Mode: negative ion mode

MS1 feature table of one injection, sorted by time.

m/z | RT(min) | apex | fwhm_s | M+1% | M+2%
471.324 | 15.47 | 8.1e0 | 8 | - | -
158.902 | 15.51 | 1.0e1 | 7 | - | -
790.210 | 15.54 | 1.0e1 | 8 | - | -
144.899 | 15.58 | 1.6e1 | 10 | - | -
134.895 | 15.59 | 1.2e1 | 11 | - | -
353.205 | 15.59 | 1.2e1 | 7 | - | -
164.899 | 15.59 | 1.0e1 | 15 | - | -
154.949 | 15.61 | 6.1e0 | 9 | - | -
1004.241 | 15.63 | 1.1e1 | 5 | - | -
125.931 | 15.63 | 1.0e1 | 8 | - | -
1002.258 | 15.66 | 1.6e1 | 13 | - | -
143.900 | 15.68 | 9.1e0 | 6 | - | -
425.097 | 15.70 | 1.3e1 | 12 | - | -
156.896 | 15.70 | 1.0e1 | 12 | - | -
691.544 | 15.70 | 9.1e0 | 9 | - | -
125.900 | 15.71 | 6.1e0 | 24 | - | -
167.877 | 15.73 | 1.0e1 | 6 | - | -
161.897 | 15.75 | 9.1e0 | 7 | - | -
368.976 | 15.76 | 8.1e0 | 9 | - | -
125.931 | 15.78 | 1.2e1 | 9 | - | -
593.161 | 15.78 | 1.1e1 | 13 | - | -
806.211 | 15.81 | 1.1e1 | 8 | - | -
265.150 | 15.81 | 8.1e0 | 7 | - | -
638.158 | 15.83 | 1.1e1 | 10 | - | -
102.936 | 15.83 | 8.2e0 | 18 | - | -
116.192 | 15.87 | 8.1e0 | 14 | - | -
164.897 | 15.87 | 8.1e0 | 10 | - | -
953.209 | 15.88 | 8.4e0 | 6 | - | -
216.855 | 15.90 | 1.2e1 | 14 | - | -
368.977 | 15.90 | 1.2e1 | 10 | - | -
123.902 | 15.90 | 9.1e0 | 13 | - | -
154.946 | 15.92 | 7.1e0 | 12 | - | -
118.926 | 15.97 | 1.2e1 | 10 | - | -
627.420 | 15.97 | 1.0e1 | 12 | - | -
144.886 | 15.97 | 9.1e0 | 11 | - | -
677.151 | 15.97 | 4.1e0 | 8 | - | -
116.188 | 15.98 | 1.5e1 | 7 | - | -
790.239 | 15.98 | 1.0e1 | 5 | - | -
136.892 | 15.98 | 8.1e0 | 20 | - | -
741.168 | 15.98 | 6.1e0 | 7 | - | -
518.963 | 16.00 | 1.1e1 | 18 | - | -
158.894 | 16.00 | 6.1e0 | 10 | - | -
159.894 | 16.02 | 9.1e0 | 9 | - | -
715.187 | 16.04 | 1.4e1 | 4 | - | -
132.923 | 16.04 | 1.3e1 | 6 | - | -
160.896 | 16.04 | 8.1e0 | 12 | - | -
293.180 | 16.05 | 1.6e1 | 23 | - | -
118.992 | 16.05 | 6.1e0 | 9 | - | -
172.954 | 16.05 | 5.1e0 | 14 | - | -
169.876 | 16.07 | 1.2e1 | 15 | - | -
116.186 | 16.09 | 1.6e1 | 9 | - | -
811.162 | 16.09 | 8.1e0 | 7 | - | -
222.845 | 16.09 | 6.1e0 | 8 | - | -
741.159 | 16.10 | 6.1e0 | 5 | - | -
116.262 | 16.10 | 4.1e0 | 9 | - | -
805.231 | 16.12 | 7.1e0 | 8 | - | -
715.164 | 16.14 | 1.1e1 | 7 | - | -
172.957 | 16.14 | 9.8e0 | 11 | - | -
1043.145 | 16.14 | 7.8e0 | 7 | - | -
216.852 | 16.15 | 1.1e1 | 9 | - | -
368.976 | 16.17 | 1.5e1 | 14 | - | -
299.254 | 16.17 | 9.1e0 | 7 | - | -
116.879 | 16.17 | 6.6e0 | 6 | - | -
222.849 | 16.21 | 1.3e1 | 10 | - | -
114.999 | 16.21 | 4.5e0 | 10 | - | -
294.190 | 16.21 | 3.0e0 | 11 | - | -
168.993 | 16.22 | 7.1e0 | 16 | - | -
114.934 | 16.24 | 1.3e1 | 16 | - | -
102.931 | 16.24 | 1.0e1 | 14 | - | -
162.898 | 16.26 | 7.1e0 | 7 | - | -
125.928 | 16.26 | 6.1e0 | 15 | - | -
178.844 | 16.27 | 1.2e1 | 9 | - | -
136.892 | 16.31 | 9.1e0 | 8 | - | -
218.825 | 16.31 | 7.1e0 | 7 | - | -
171.103 | 16.31 | 4.1e0 | 13 | - | -
116.578 | 16.31 | 4.1e0 | 9 | - | -
118.932 | 16.32 | 1.4e1 | 17 | - | -
228.852 | 16.32 | 1.2e1 | 10 | - | -
176.851 | 16.32 | 6.1e0 | 6 | - | -
116.783 | 16.32 | 5.8e0 | 15 | - | -
118.927 | 16.34 | 1.6e1 | 11 | - | -
716.198 | 16.34 | 6.1e0 | 9 | - | -
156.896 | 16.34 | 6.1e0 | 12 | - | -
172.953 | 16.34 | 4.1e0 | 12 | - | -
142.886 | 16.34 | 3.0e0 | 7 | - | -
132.920 | 16.36 | 1.0e1 | 9 | - | -
637.133 | 16.36 | 1.0e1 | 10 | - | -
265.154 | 16.36 | 8.1e0 | 13 | - | -
116.608 | 16.36 | 5.5e0 | 9 | - | -
159.892 | 16.38 | 6.1e0 | 10 | - | -
397.224 | 16.39 | 6.1e0 | 7 | - | -
167.877 | 16.39 | 6.1e0 | 6 | - | -
220.826 | 16.39 | 5.1e0 | 6 | - | -
198.861 | 16.41 | 1.3e1 | 8 | - | -
1001.266 | 16.43 | 9.1e0 | 9 | - | -
128.038 | 16.43 | 4.6e0 | 6 | - | -
132.994 | 16.44 | 8.7e0 | 6 | - | -
715.177 | 16.44 | 7.1e0 | 6 | - | -
117.056 | 16.44 | 6.1e0 | 7 | - | -
125.933 | 16.48 | 6.1e0 | 9 | - | -
